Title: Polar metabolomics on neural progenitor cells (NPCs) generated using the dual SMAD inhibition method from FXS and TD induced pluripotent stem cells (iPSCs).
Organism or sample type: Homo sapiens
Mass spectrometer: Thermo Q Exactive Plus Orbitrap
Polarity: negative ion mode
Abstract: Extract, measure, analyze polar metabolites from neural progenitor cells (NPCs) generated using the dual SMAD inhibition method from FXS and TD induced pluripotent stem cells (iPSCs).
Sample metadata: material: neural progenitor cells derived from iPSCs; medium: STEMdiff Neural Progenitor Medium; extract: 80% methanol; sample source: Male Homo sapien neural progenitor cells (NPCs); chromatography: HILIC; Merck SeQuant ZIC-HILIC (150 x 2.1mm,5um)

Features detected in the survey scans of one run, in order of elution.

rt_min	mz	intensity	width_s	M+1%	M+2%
5.09	195.067	2.0e5	6	-	-
5.09	279.100	1.7e5	6	11	-
5.09	208.062	1.6e5	13	-	-
5.09	283.131	1.5e5	37	-	-
5.09	292.096	1.3e5	28	-	-
5.11	89.015	1.1e6	6	-	-
5.11	130.086	6.9e5	6	-	-
5.11	89.013	6.0e5	9	-	-
5.11	258.079	3.5e5	10	9	-
5.11	175.025	2.2e5	13	-	-
5.11	162.022	2.0e5	13	-	-
5.11	190.081	1.9e5	17	-	-
5.11	163.025	1.8e5	6	-	-
5.11	280.903	1.6e5	7	-	-
5.11	235.083	1.6e5	37	-	-
5.11	250.094	1.4e5	4	-	-
5.13	103.998	1.5e5	14	-	-
5.16	115.019	6.1e5	16	-	-
5.16	192.997	4.3e5	16	-	-
5.16	271.975	2.6e5	15	-	-
5.16	89.433	2.5e5	16	-	-
5.16	88.616	2.5e5	7	-	-
5.16	101.034	1.6e5	13	-	-
5.16	214.109	1.5e5	10	-	-
5.16	185.111	1.4e5	6	-	-
5.18	117.019	6.3e5	6	-	-
5.18	251.071	4.5e5	14	19	3
5.18	71.012	4.3e5	20	-	-
5.18	109.003	4.1e5	14	-	-
5.18	112.003	2.1e5	18	-	-
5.18	272.973	2.0e5	10	-	-
5.18	133.030	1.9e5	9	-	-
5.18	154.025	1.8e5	9	-	-
5.18	114.023	1.6e5	7	-	-
5.18	257.925	1.3e5	7	-	-
5.20	287.990	3.7e5	13	-	-
5.20	169.097	3.2e5	38	-	-
5.20	366.963	3.1e5	13	11	6
5.20	221.012	2.4e5	11	-	-
5.20	298.914	2.0e5	43	-	-
